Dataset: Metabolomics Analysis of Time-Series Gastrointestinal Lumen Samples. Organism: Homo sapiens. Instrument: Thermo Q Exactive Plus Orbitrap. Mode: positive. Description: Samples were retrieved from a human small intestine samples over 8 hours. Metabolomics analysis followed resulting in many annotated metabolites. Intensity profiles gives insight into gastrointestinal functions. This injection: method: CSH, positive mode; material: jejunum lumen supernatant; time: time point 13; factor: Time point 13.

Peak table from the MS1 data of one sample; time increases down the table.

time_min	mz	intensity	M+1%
9.10	214.0366	4.8e5	-
9.10	130.1620	1.9e5	-
9.10	304.2622	1.7e5	-
9.10	892.7611	1.3e5	-
9.10	291.2443	1.3e5	-
9.11	490.8714	1.2e5	-
9.12	214.1129	2.1e5	-
9.12	215.1058	1.2e5	-
9.12	196.1810	1.9e5	-
9.12	198.1968	1.4e5	-
9.13	397.3804	1.5e5	-
9.15	122.0969	1.2e5	-
9.17	142.0043	4.1e5	-
9.18	734.8267	1.2e5	-
9.18	196.1599	1.5e5	-
9.18	214.0646	1.4e5	-
9.21	478.8455	1.6e5	-
9.21	213.2289	2.0e5	-
9.21	214.9572	1.7e5	-
9.22	214.0298	4.8e5	-
9.22	398.8991	1.3e5	-
9.22	480.8425	1.3e5	-
9.24	214.0679	2.5e5	-
9.25	214.0351	6.9e5	-
9.25	214.1443	4.4e5	-
9.25	196.1807	1.9e5	-
9.25	158.0353	1.4e5	-
9.25	196.1192	1.2e5	-
9.27	841.6137	3.8e5	53
9.27	334.2365	1.9e5	-
9.28	857.5875	2.4e5	82
9.28	702.8659	1.3e5	-
9.29	139.1235	7.7e5	-
9.30	214.0301	5.0e5	-
9.30	142.0043	3.9e5	-
9.34	140.9978	1.2e5	-
9.34	214.1202	1.2e5	-
9.35	422.3281	1.4e5	-
9.36	214.1488	7.8e5	-
9.36	173.0792	2.3e5	-
9.36	278.8943	1.5e5	-
9.37	196.1807	1.9e5	-
9.37	198.1967	1.3e5	-
9.38	744.8538	1.2e5	-
9.39	304.2624	1.5e5	-
9.39	885.6765	1.5e5	61
9.40	215.1058	1.2e5	-
9.40	466.8869	1.6e5	-
9.40	352.2474	1.3e5	-
9.40	214.1164	1.3e5	-
9.41	178.1345	1.4e5	-
9.43	142.0043	4.5e5	-
9.43	1129.3219	2.0e5	103
9.45	1128.3187	2.0e5	-
9.45	1131.3194	1.4e5	-
9.47	214.1129	1.7e5	-
9.47	624.8505	1.2e5	-
9.50	158.0199	1.4e5	-
9.51	196.1597	1.7e5	-
9.51	159.0272	1.6e5	-
9.52	951.8038	2.1e5	-
9.52	864.6982	1.6e5	-
9.53	214.0336	8.2e5	-
9.53	214.0748	6.7e5	-
9.53	908.7528	5.6e5	63
9.53	214.0680	2.1e5	-
9.53	278.8945	1.3e5	-
9.54	881.7253	7.4e5	38
9.54	863.6950	2.6e5	-
9.54	901.6504	2.3e5	63
9.54	964.8148	1.9e5	-
9.54	907.7327	1.7e5	-
9.55	196.1809	1.8e5	-
9.56	950.8012	3.4e5	-
9.56	965.8186	1.6e5	-
9.57	792.6560	5.3e5	48
9.57	214.0368	3.5e5	-
9.57	841.8043	3.1e5	61
9.57	855.8212	2.6e5	71
9.57	180.1026	1.5e5	-
9.57	142.1596	1.4e5	-
9.58	180.1601	1.3e5	-
9.58	158.0198	1.3e5	-
9.59	799.7578	4.4e5	49
9.59	1166.9593	2.1e5	49
9.59	775.6757	2.1e5	-
9.59	760.8257	1.3e5	-
9.59	341.3177	1.5e5	-
9.59	160.0150	1.5e5	-
9.61	192.1392	2.0e5	-
9.61	181.1705	1.3e5	-
9.62	187.0582	2.5e5	12
9.63	125.1078	5.2e5	-
9.63	196.1599	1.6e5	-
9.63	158.0200	1.2e5	-
9.64	214.1129	2.0e5	-
9.65	761.6449	3.1e5	35
9.65	369.3523	1.3e5	-
9.65	352.2473	1.2e5	-
9.66	561.5600	1.2e5	-
9.68	214.1464	7.2e5	-
9.68	462.8748	1.3e5	-
9.69	196.1808	1.8e5	-
9.69	214.1164	1.4e5	-
9.71	214.0646	1.8e5	-
9.72	130.1617	2.0e5	-
9.72	128.9540	1.2e5	-
9.73	198.1968	1.4e5	-
9.74	196.1807	1.8e5	-
9.75	173.0792	2.3e5	-
9.76	186.2224	1.9e5	-
9.76	284.9113	1.4e5	-
9.76	657.5097	1.4e5	-
9.76	138.0919	1.3e5	-
9.76	158.0197	1.2e5	-
9.76	734.8272	1.2e5	-
9.77	214.0371	3.3e5	-
9.77	745.6494	1.6e5	60
9.77	241.2231	1.2e5	-
9.78	214.1498	6.5e5	-
9.79	214.1096	3.1e5	-
9.80	566.8905	1.3e5	-
9.81	214.0678	2.4e5	-
9.81	1203.3395	2.3e5	68
9.81	1202.3397	1.9e5	-
9.81	210.0592	1.6e5	-
9.81	264.9294	1.2e5	-
9.82	198.1784	2.3e5	-
9.84	430.2452	3.5e5	-
9.84	743.6339	1.3e5	44
9.85	214.1508	5.3e5	-
9.85	159.0272	1.3e5	-
9.85	462.8749	1.3e5	-
9.86	217.1055	2.7e5	-
9.87	803.5468	6.2e5	60
9.87	167.1549	1.7e5	-
9.87	304.2621	1.6e5	-
9.87	546.8332	1.2e5	-
9.87	666.8382	1.2e5	-
9.88	626.3504	1.5e5	-
9.88	142.1596	1.2e5	-
9.89	142.9967	3.2e5	-
9.89	252.0468	2.9e5	-
9.91	196.1806	1.7e5	-
9.91	220.0518	1.6e5	-
9.92	213.2287	1.8e5	-
9.92	214.0636	1.4e5	-
9.93	602.8623	1.4e5	-
9.94	139.1235	7.3e5	-
9.96	196.1621	1.8e5	-
9.97	214.0678	2.2e5	-
9.97	214.1163	1.9e5	-
9.98	158.0199	1.2e5	-
10.00	160.0150	1.4e5	-
10.00	155.1549	1.3e5	-
10.00	214.1130	1.7e5	-
10.01	214.0363	5.9e5	-
10.01	214.0636	1.7e5	-
10.03	321.2608	1.4e5	-
10.03	378.2995	1.2e5	-
10.04	196.1816	1.7e5	-
10.06	709.5917	1.7e5	62
10.06	713.6226	1.7e5	-
10.06	159.0272	1.2e5	-
10.07	142.0044	4.3e5	-
10.08	687.6079	4.1e5	49
10.08	198.1775	2.9e5	-
10.09	214.1458	7.0e5	-
10.09	422.3276	1.3e5	-
10.09	711.6075	1.9e5	-
10.11	214.0711	3.7e5	-
10.11	281.2682	1.5e5	-
10.11	213.2324	1.3e5	-
10.11	548.4694	1.2e5	-
10.12	302.1418	1.4e5	-
10.12	712.6108	1.2e5	-
10.12	153.1392	3.0e5	-
10.12	214.0678	2.0e5	-
10.13	214.1062	5.9e5	-
10.14	366.3744	1.4e5	-
10.14	158.0200	1.4e5	-
10.17	234.1163	1.2e5	-
10.18	534.8744	1.8e5	-
10.19	142.0043	4.0e5	-
10.20	196.1813	2.0e5	-
10.20	214.0647	1.5e5	-
10.20	626.3510	1.4e5	-
10.21	214.1485	7.8e5	-
10.22	214.0352	7.0e5	-
10.22	196.1598	1.6e5	-
10.24	214.0301	5.4e5	-
10.25	214.9580	1.8e5	-
10.25	215.1058	1.4e5	-
10.25	142.1596	1.3e5	-
10.25	304.2622	2.1e5	-
10.25	297.2631	1.5e5	-
10.25	243.9426	1.3e5	-
10.25	214.1197	1.2e5	-
10.26	180.1602	1.2e5	-
10.28	142.0043	4.2e5	-
